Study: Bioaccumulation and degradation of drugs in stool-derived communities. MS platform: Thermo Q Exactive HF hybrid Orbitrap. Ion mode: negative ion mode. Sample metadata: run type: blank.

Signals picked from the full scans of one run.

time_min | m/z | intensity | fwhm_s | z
2.97 | 283.1063 | 3.2e4 | 1 | -
2.97 | 419.0361 | 2.9e4 | 2 | -
2.97 | 231.9942 | 2.8e4 | 3 | -
2.97 | 176.0559 | 2.5e4 | 6 | -
2.97 | 239.0145 | 2.5e4 | 5 | -
2.97 | 217.0126 | 2.4e4 | 4 | -
2.97 | 373.0321 | 2.4e4 | 1 | -
2.97 | 436.2293 | 2.3e4 | 1 | -
2.97 | 214.0705 | 2.2e4 | 5 | -
2.97 | 163.0243 | 2.1e4 | 4 | -
2.97 | 315.0277 | 2.1e4 | 2 | -
2.97 | 409.2295 | 1.2e5 | 2 | -
2.97 | 477.2173 | 6.2e4 | 2 | -
2.97 | 461.2011 | 6.1e4 | 1 | -
2.97 | 411.2252 | 5.0e4 | 2 | -
2.97 | 149.0070 | 4.9e4 | 3 | -
2.97 | 208.9730 | 3.8e4 | 6 | -
2.97 | 405.0210 | 3.7e4 | 3 | -
2.97 | 210.9685 | 3.1e4 | 11 | -
2.97 | 337.0295 | 2.6e4 | 10 | -
2.97 | 343.0213 | 2.6e4 | 3 | -
2.97 | 235.9533 | 2.4e4 | 3 | -
2.97 | 271.0214 | 2.4e4 | 3 | -
2.97 | 407.0172 | 2.4e4 | 1 | -
2.97 | 160.0609 | 2.3e4 | 8 | -
2.97 | 154.9735 | 2.2e4 | 3 | -
2.97 | 126.0301 | 2.1e4 | 19 | -
2.98 | 103.9756 | 5.8e4 | 4 | -
2.98 | 353.0505 | 5.5e4 | 3 | -
2.98 | 249.0190 | 3.0e4 | 6 | -
2.98 | 373.0103 | 2.8e4 | 2 | -
2.98 | 255.0734 | 2.8e4 | 2 | -
2.98 | 85.0285 | 2.6e4 | 2 | -
2.98 | 303.0276 | 2.5e4 | 4 | -
2.98 | 369.0666 | 1.1e5 | 2 | -
2.98 | 307.0450 | 5.0e4 | 2 | -
2.98 | 371.0620 | 4.7e4 | 2 | -
2.98 | 437.0542 | 3.9e4 | 2 | -
2.98 | 375.0322 | 3.7e4 | 1 | -
2.98 | 197.9090 | 3.1e4 | 9 | -
2.98 | 94.9798 | 2.7e4 | 11 | -
2.98 | 178.9028 | 2.5e4 | 13 | -
2.99 | 102.9327 | 8.9e4 | 4 | -
2.99 | 211.9141 | 2.8e4 | 5 | -
2.99 | 344.8249 | 2.7e4 | 3 | -
2.99 | 449.0090 | 2.5e4 | 2 | -
3.00 | 340.8599 | 1.3e5 | 2 | -
3.00 | 342.8550 | 1.1e5 | 2 | -
3.00 | 200.8899 | 9.3e4 | 4 | -
3.00 | 91.0182 | 9.2e4 | 6 | -
3.00 | 89.9248 | 8.8e4 | 3 | -
3.00 | 116.9502 | 8.2e4 | 8 | -
3.00 | 268.8778 | 7.0e4 | 4 | -
3.00 | 218.8533 | 5.2e4 | 5 | -
3.00 | 196.9214 | 4.5e4 | 4 | -
3.00 | 91.9203 | 4.5e4 | 2 | -
3.00 | 104.9281 | 4.4e4 | 3 | -
3.00 | 408.8469 | 4.2e4 | 3 | -
3.00 | 296.8715 | 3.9e4 | 3 | -
3.00 | 318.8535 | 3.7e4 | 4 | -
3.00 | 286.8413 | 2.8e4 | 5 | -
3.00 | 490.7851 | 2.4e4 | 2 | -
3.00 | 90.9327 | 2.0e5 | 4 | -
3.00 | 328.9039 | 1.5e5 | 5 | -
3.00 | 154.9043 | 1.2e5 | 4 | -
3.00 | 156.8997 | 6.1e4 | 3 | -
3.00 | 390.8419 | 5.0e4 | 2 | -
3.00 | 174.8633 | 4.3e4 | 4 | -
3.00 | 392.8377 | 4.2e4 | 2 | -
3.00 | 348.8211 | 4.0e4 | 2 | -
3.00 | 344.8510 | 3.4e4 | 2 | -
3.00 | 346.8251 | 3.3e4 | 3 | -
3.00 | 292.9450 | 3.1e4 | 5 | -
3.00 | 476.8334 | 3.0e4 | 2 | -
3.00 | 188.8656 | 2.6e4 | 4 | -
3.00 | 414.8130 | 2.5e4 | 2 | -
3.00 | 478.8301 | 2.4e4 | 3 | -
3.00 | 165.8938 | 2.1e4 | 6 | -
3.00 | 416.8089 | 2.1e4 | 2 | -
3.00 | 294.9403 | 2.1e4 | 2 | -
3.01 | 198.8943 | 2.2e5 | 4 | -
3.01 | 114.9332 | 1.9e5 | 6 | -
3.01 | 266.8824 | 1.4e5 | 4 | -
3.01 | 148.9383 | 8.3e4 | 4 | -
3.01 | 209.9187 | 8.2e4 | 2 | -
3.01 | 92.9281 | 7.9e4 | 4 | -
3.01 | 334.8700 | 7.7e4 | 4 | -
3.01 | 388.8416 | 5.2e4 | 5 | -
3.01 | 136.8938 | 3.6e4 | 4 | -
3.01 | 150.9156 | 3.4e4 | 3 | -
3.01 | 406.8469 | 3.0e4 | 13 | -
3.01 | 182.8997 | 2.9e4 | 4 | -
3.01 | 298.8199 | 2.9e4 | 5 | -
3.01 | 410.8422 | 2.8e4 | 4 | -
3.01 | 322.8867 | 2.6e4 | 5 | -
3.01 | 215.8845 | 2.5e4 | 4 | -
3.01 | 250.8874 | 2.3e4 | 2 | -
3.01 | 312.8876 | 2.3e4 | 4 | -
3.01 | 396.8912 | 4.4e4 | 5 | -
3.01 | 119.9234 | 2.9e4 | 5 | -
3.01 | 150.9338 | 2.8e4 | 4 | -
3.01 | 214.9103 | 2.3e4 | 5 | -
3.02 | 402.8572 | 2.7e4 | 3 | -
3.02 | 354.8285 | 2.4e4 | 3 | -
3.02 | 277.9065 | 2.3e4 | 4 | -
3.02 | 474.8342 | 2.3e4 | 5 | -
3.02 | 330.8993 | 6.2e4 | 5 | -
3.02 | 100.9150 | 3.3e4 | 2 | -
3.02 | 304.8750 | 2.6e4 | 3 | -
3.02 | 128.0091 | 2.3e4 | 2 | -
3.02 | 112.9910 | 3.4e4 | 15 | -
3.03 | 96.9515 | 3.3e4 | 8 | -
3.03 | 213.8795 | 1.5e5 | 6 | -
3.03 | 310.9786 | 4.6e4 | 5 | -
3.03 | 135.8940 | 2.7e4 | 6 | -
3.03 | 126.0189 | 2.1e4 | 12 | -
3.04 | 104.9530 | 2.5e4 | 5 | -
3.04 | 332.9606 | 2.1e4 | 2 | -
3.04 | 332.8696 | 6.2e4 | 5 | -
3.04 | 281.8723 | 3.1e4 | 3 | -
3.04 | 119.9067 | 2.9e4 | 8 | -
3.04 | 174.9879 | 2.8e4 | 5 | -
3.04 | 248.9095 | 2.4e4 | 6 | -
3.05 | 256.8462 | 2.9e4 | 5 | -
3.05 | 174.8867 | 2.1e4 | 3 | -
3.05 | 112.9635 | 1.6e5 | 1 | -
3.05 | 189.9311 | 8.5e4 | 7 | -
3.05 | 136.8909 | 8.3e4 | 6 | -
3.05 | 140.9854 | 8.0e4 | 14 | -
3.05 | 111.0079 | 7.0e4 | 2 | -
3.05 | 115.9437 | 3.3e4 | 1 | -
3.05 | 191.0693 | 2.6e4 | 7 | -
3.05 | 314.9270 | 2.6e4 | 5 | -
3.06 | 116.9052 | 5.5e4 | 2 | -
3.06 | 257.9190 | 2.6e4 | 3 | -
3.06 | 112.9365 | 1.2e5 | 2 | -
3.06 | 145.9410 | 4.3e4 | 3 | -
3.07 | 215.8765 | 6.2e4 | 6 | -
3.07 | 241.9134 | 3.6e4 | 6 | -
3.07 | 195.8592 | 2.6e4 | 2 | -
3.07 | 137.8973 | 2.5e4 | 5 | -
3.07 | 130.9357 | 2.5e4 | 8 | -
3.07 | 243.1714 | 2.4e4 | 5 | -
3.07 | 321.0180 | 2.3e4 | 7 | -
3.07 | 153.8679 | 2.2e4 | 3 | -
3.07 | 101.9405 | 2.1e4 | 6 | -
3.07 | 111.0080 | 8.9e4 | 3 | -
3.07 | 273.9424 | 4.5e4 | 3 | -
3.07 | 310.9689 | 3.7e4 | 2 | -
3.07 | 202.9970 | 2.7e4 | 2 | -
3.08 | 216.9092 | 1.9e5 | 1 | -
3.08 | 164.9470 | 1.2e5 | 2 | -
3.08 | 98.9550 | 1.1e5 | 2 | -
3.08 | 216.9186 | 9.9e4 | 2 | -
3.08 | 179.8820 | 9.6e4 | 2 | -
3.08 | 181.9372 | 7.6e4 | 2 | -
3.08 | 186.9290 | 6.7e4 | 2 | -
3.08 | 163.8967 | 6.0e4 | 7 | -
3.08 | 194.9365 | 5.5e4 | 2 | -
3.08 | 198.8849 | 5.4e4 | 1 | -
3.08 | 248.9218 | 5.2e4 | 5 | -
3.08 | 237.8879 | 4.5e4 | 1 | -
3.08 | 254.9169 | 3.7e4 | 1 | -
3.08 | 170.9905 | 3.3e4 | 5 | -
3.08 | 154.9181 | 3.1e4 | 2 | -
3.08 | 255.8222 | 2.9e4 | 3 | -
3.08 | 294.8616 | 2.8e4 | 2 | -
3.08 | 231.9961 | 2.3e4 | 11 | -
3.08 | 266.8731 | 2.3e4 | 2 | -
3.08 | 200.8804 | 2.2e4 | 1 | -
3.08 | 97.9586 | 2.1e4 | 1 | -
3.08 | 194.9274 | 1.3e5 | 1 | -
3.08 | 264.8723 | 1.3e5 | 2 | -
3.08 | 332.8595 | 4.6e4 | 3 | -
3.08 | 236.8776 | 4.2e4 | 2 | -
3.08 | 270.8287 | 3.8e4 | 1 | -
3.08 | 154.8947 | 3.5e4 | 2 | -
3.08 | 130.9829 | 3.5e4 | 10 | -
3.08 | 226.9179 | 2.6e4 | 2 | -
3.08 | 257.8191 | 2.5e4 | 3 | -
3.08 | 197.8848 | 2.5e4 | 1 | -
3.08 | 175.9240 | 2.5e4 | 9 | -
3.08 | 98.9635 | 2.5e4 | 2 | -
3.08 | 206.9055 | 2.4e4 | 4 | -
3.08 | 248.8562 | 2.3e4 | 1 | -
3.08 | 248.8997 | 2.2e4 | 2 | -
3.09 | 152.8943 | 3.8e4 | 2 | -
3.09 | 316.8439 | 3.8e4 | 2 | -
3.09 | 164.9344 | 3.7e4 | 2 | -
3.09 | 342.8147 | 2.8e4 | 2 | -
3.09 | 232.9221 | 2.5e4 | 2 | -
3.09 | 186.8555 | 2.4e4 | 2 | -
3.10 | 310.8649 | 2.4e4 | 4 | -
3.10 | 226.9658 | 9.0e4 | 9 | -
3.10 | 210.9496 | 3.1e4 | 10 | -
3.10 | 186.9335 | 2.5e4 | 21 | -
3.10 | 190.8879 | 2.1e4 | 9 | -
3.11 | 114.9889 | 2.7e4 | 2 | -
3.11 | 147.9414 | 3.3e4 | 14 | -
3.11 | 278.9096 | 2.8e4 | 4 | -
3.11 | 320.8642 | 2.1e4 | 3 | -
3.12 | 132.8671 | 1.8e5 | 19 | -
3.12 | 112.9806 | 8.6e4 | 12 | -
3.12 | 354.8914 | 5.1e4 | 5 | -
3.12 | 326.9035 | 1.7e5 | 42 | -
3.12 | 338.8592 | 9.8e4 | 11 | -
3.12 | 304.9086 | 9.5e4 | 6 | -
3.12 | 335.8912 | 7.5e4 | 13 | -
3.12 | 152.9039 | 4.0e4 | 9 | -
3.12 | 256.9206 | 2.9e4 | 15 | -
3.12 | 164.0337 | 2.2e4 | 4 | -
3.13 | 180.8991 | 2.0e5 | 18 | -
3.13 | 239.9030 | 1.3e5 | 13 | -
3.13 | 144.9426 | 1.1e5 | 18 | -
3.13 | 136.9090 | 9.4e4 | 5 | -
3.13 | 87.9244 | 6.0e4 | 18 | -
3.13 | 349.8679 | 5.8e4 | 9 | -
3.13 | 147.9383 | 3.7e4 | 14 | -
3.13 | 376.8512 | 2.5e4 | 10 | -
3.13 | 294.9534 | 2.4e4 | 11 | -
3.13 | 494.7897 | 2.2e4 | 5 | -
3.13 | 113.0061 | 1.6e5 | 3 | -
3.13 | 182.8961 | 6.9e4 | 12 | -
3.13 | 342.8248 | 6.1e4 | 8 | -
3.13 | 334.8633 | 4.4e4 | 4 | -
3.13 | 372.8966 | 2.8e4 | 4 | -
3.13 | 337.8610 | 2.7e4 | 7 | -
3.13 | 307.8561 | 2.2e4 | 18 | -
3.14 | 188.9327 | 1.7e5 | 20 | -
3.14 | 199.8865 | 3.9e4 | 17 | -
3.14 | 153.8994 | 3.5e4 | 9 | -
3.14 | 175.9683 | 2.9e4 | 4 | -
3.14 | 484.7898 | 2.4e4 | 4 | -
3.14 | 353.8490 | 2.1e4 | 10 | -
3.14 | 242.8999 | 5.1e4 | 13 | -
3.14 | 126.8802 | 5.0e4 | 14 | -
3.15 | 386.8415 | 1.7e5 | 10 | -
3.15 | 275.9061 | 7.6e4 | 11 | -
3.15 | 265.8773 | 4.9e4 | 9 | -
3.15 | 339.8384 | 4.6e4 | 6 | -
3.15 | 476.7765 | 2.6e4 | 9 | -
3.15 | 216.8766 | 2.5e4 | 29 | -
3.15 | 90.9991 | 2.3e4 | 5 | -
3.15 | 186.8651 | 2.3e4 | 17 | -
3.15 | 400.8570 | 2.1e4 | 3 | -
3.15 | 408.8235 | 8.4e4 | 9 | -
3.15 | 340.8362 | 7.8e4 | 9 | 1
3.15 | 308.8640 | 7.6e4 | 12 | -
3.15 | 404.8462 | 7.3e4 | 12 | -
3.15 | 482.7894 | 3.7e4 | 6 | -
3.15 | 128.8773 | 3.4e4 | 15 | -
3.15 | 554.7534 | 2.5e4 | 2 | -
3.15 | 291.0077 | 2.4e4 | 11 | -
3.15 | 497.0531 | 2.1e4 | 2 | -
3.16 | 210.8837 | 4.8e4 | 17 | -
3.16 | 384.8458 | 3.1e4 | 4 | -
3.16 | 340.8547 | 3.1e4 | 9 | -
3.16 | 92.9191 | 2.7e4 | 14 | -
3.16 | 366.8571 | 2.3e4 | 7 | -
3.16 | 417.8545 | 2.3e4 | 6 | -
3.16 | 134.8644 | 1.2e5 | 20 | -
3.16 | 91.0189 | 8.1e4 | 5 | -
3.16 | 376.8126 | 2.8e4 | 7 | -
3.16 | 316.8745 | 2.5e4 | 11 | -
3.16 | 486.7663 | 2.3e4 | 8 | -
3.16 | 387.8429 | 2.9e4 | 9 | -
3.17 | 472.8340 | 5.8e4 | 9 | -
3.17 | 111.0080 | 4.9e4 | 4 | -
3.17 | 238.8582 | 4.1e4 | 16 | -
3.17 | 410.8121 | 3.5e4 | 8 | -
3.17 | 124.9542 | 2.2e4 | 14 | -
3.17 | 358.8435 | 2.1e4 | 12 | -
3.17 | 233.9300 | 5.4e4 | 15 | -
3.17 | 103.9194 | 3.4e4 | 23 | -
3.17 | 326.8300 | 3.3e4 | 10 | -
3.17 | 164.0345 | 3.0e4 | 3 | -
3.17 | 240.8552 | 2.9e4 | 11 | -
3.17 | 123.9012 | 2.8e4 | 14 | -
3.17 | 231.8708 | 2.7e4 | 16 | -
3.18 | 285.9087 | 1.2e5 | 15 | -
3.18 | 229.8741 | 6.4e4 | 19 | -
3.18 | 364.8979 | 2.1e4 | 3 | -
3.18 | 197.8895 | 1.1e5 | 20 | -
3.18 | 276.9289 | 4.2e4 | 26 | -
3.18 | 327.8592 | 2.3e4 | 7 | -
3.18 | 161.8840 | 2.1e4 | 8 | -
3.19 | 190.8810 | 4.0e4 | 5 | -
3.19 | 111.0079 | 4.8e4 | 1 | -
3.19 | 257.9135 | 2.7e4 | 14 | -
3.20 | 212.8814 | 3.2e4 | 18 | -
3.20 | 191.9318 | 7.7e4 | 23 | -
3.20 | 192.9325 | 2.4e4 | 29 | -
3.20 | 119.0535 | 2.2e4 | 11 | -
3.21 | 158.9385 | 3.1e4 | 17 | -
3.22 | 136.8623 | 5.5e4 | 19 | -
3.22 | 111.0079 | 4.9e4 | 2 | -
3.22 | 138.9061 | 3.3e4 | 18 | -
3.22 | 281.8720 | 2.1e4 | 1 | -
3.22 | 170.8702 | 8.0e4 | 18 | -
3.22 | 202.9286 | 7.4e4 | 30 | -
3.22 | 288.9365 | 3.5e4 | 12 | -
3.22 | 86.0238 | 2.5e4 | 13 | -
3.23 | 348.8594 | 7.8e4 | 12 | -
3.23 | 466.8167 | 7.1e4 | 9 | -
3.23 | 191.9278 | 3.5e4 | 10 | -
3.23 | 227.8941 | 3.5e4 | 20 | -
3.23 | 159.8863 | 3.4e4 | 18 | -
3.23 | 277.8767 | 2.8e4 | 10 | -
3.23 | 98.9060 | 2.6e4 | 12 | -
3.23 | 178.9035 | 2.1e4 | 5 | -
3.23 | 136.9090 | 8.0e4 | 14 | -
3.23 | 310.8579 | 3.9e4 | 10 | -
3.23 | 174.9124 | 3.7e4 | 10 | -
3.23 | 190.8777 | 3.0e4 | 5 | -
3.23 | 91.0064 | 2.8e4 | 5 | -
3.23 | 318.8910 | 2.6e4 | 13 | -
3.23 | 327.8589 | 2.3e4 | 5 | -
3.23 | 316.8970 | 2.3e4 | 15 | -
3.23 | 289.8856 | 2.2e4 | 4 | -
3.23 | 163.0395 | 2.1e4 | 9 | -
3.23 | 149.0069 | 2.1e4 | 9 | -
3.24 | 174.9521 | 3.0e4 | 5 | -
3.24 | 275.8798 | 7.3e4 | 19 | -
3.24 | 456.8616 | 4.0e4 | 7 | -
3.24 | 394.8396 | 3.7e4 | 11 | -
3.25 | 207.9308 | 1.4e5 | 15 | -
3.25 | 91.0189 | 8.8e4 | 8 | -
3.25 | 372.9015 | 4.8e4 | 10 | -
3.25 | 197.9020 | 3.3e4 | 9 | -
3.25 | 122.0320 | 2.4e4 | 30 | -
3.25 | 209.9266 | 2.3e4 | 12 | -
3.25 | 105.9351 | 2.2e4 | 10 | -
3.25 | 322.8869 | 4.4e4 | 14 | -
3.25 | 468.8172 | 2.1e4 | 9 | -
3.26 | 226.9273 | 8.6e4 | 13 | -
3.26 | 246.8863 | 6.3e4 | 21 | -
3.26 | 337.8768 | 3.8e4 | 13 | -
3.26 | 130.0603 | 2.5e4 | 11 | -
3.26 | 111.0080 | 6.0e4 | 3 | -
3.26 | 438.8565 | 2.8e4 | 4 | -
3.26 | 340.8544 | 2.1e4 | 8 | -
3.27 | 225.8971 | 9.9e4 | 22 | -
3.27 | 128.0619 | 2.1e4 | 5 | -
3.27 | 119.0243 | 2.4e4 | 17 | -
3.27 | 388.8741 | 1.0e5 | 14 | -
3.27 | 146.9606 | 8.4e4 | 13 | -
3.27 | 534.8044 | 2.6e4 | 11 | -
3.28 | 164.9266 | 7.0e4 | 22 | -
3.28 | 172.8673 | 5.5e4 | 17 | -
3.28 | 178.9485 | 5.0e4 | 11 | -
3.28 | 248.9095 | 4.5e4 | 10 | -
3.28 | 90.0269 | 2.3e4 | 5 | -
3.28 | 304.9148 | 1.2e5 | 11 | -
3.28 | 374.8970 | 4.0e4 | 15 | -
3.29 | 242.9435 | 2.5e5 | 18 | 1
3.29 | 208.9166 | 3.5e4 | 10 | -
3.29 | 314.8739 | 2.2e4 | 23 | -
3.29 | 390.8736 | 2.3e4 | 13 | -
3.29 | 232.9146 | 2.2e4 | 11 | -
3.30 | 175.9589 | 7.8e4 | 14 | -
3.30 | 126.0301 | 2.2e4 | 5 | -
3.30 | 326.8524 | 5.1e4 | 11 | -
3.30 | 321.8892 | 2.7e4 | 10 | -
3.30 | 123.0192 | 2.1e4 | 21 | -
3.31 | 310.9312 | 8.7e4 | 21 | -
3.31 | 274.9724 | 6.4e4 | 16 | -
3.31 | 450.8443 | 3.6e4 | 9 | -
3.31 | 442.8846 | 2.7e4 | 7 | -
3.31 | 137.0236 | 6.4e4 | 19 | -
3.31 | 175.9240 | 2.2e4 | 14 | -
3.32 | 149.0238 | 2.4e4 | 12 | -
3.32 | 259.9337 | 3.7e4 | 21 | -
3.32 | 190.9739 | 3.0e4 | 6 | -
3.32 | 90.0269 | 2.3e4 | 6 | -
3.32 | 68.9847 | 2.5e4 | 6 | -
3.33 | 184.9499 | 2.3e4 | 6 | -
3.34 | 176.9603 | 3.1e4 | 12 | -
3.34 | 75.0078 | 1.6e5 | 20 | -
3.34 | 191.9458 | 9.3e4 | 20 | -
3.34 | 111.0079 | 6.5e4 | 5 | -
3.34 | 69.0054 | 2.8e4 | 15 | -
3.35 | 298.9432 | 3.5e4 | 2 | -
3.35 | 190.8880 | 2.4e4 | 5 | -
3.35 | 230.9557 | 2.4e5 | 13 | -
3.35 | 152.9778 | 1.2e5 | 12 | -
3.35 | 206.9724 | 9.7e4 | 14 | -
3.35 | 378.9184 | 3.2e4 | 9 | -
3.35 | 198.9661 | 2.3e4 | 3 | -
3.36 | 154.9735 | 2.0e5 | 15 | -
3.36 | 204.9563 | 1.1e5 | 10 | -
3.36 | 128.9742 | 5.9e4 | 11 | -
3.36 | 178.9772 | 1.4e5 | 12 | -
3.36 | 78.9580 | 5.5e4 | 2 | -
3.36 | 280.9384 | 4.3e4 | 10 | -
3.36 | 195.8548 | 3.5e4 | 13 | -
3.36 | 292.8963 | 2.2e4 | 11 | -
3.37 | 135.0444 | 2.4e4 | 19 | -
3.37 | 191.8547 | 2.3e4 | 10 | -
3.37 | 234.9838 | 2.2e4 | 13 | -
3.37 | 189.8576 | 9.3e4 | 24 | -
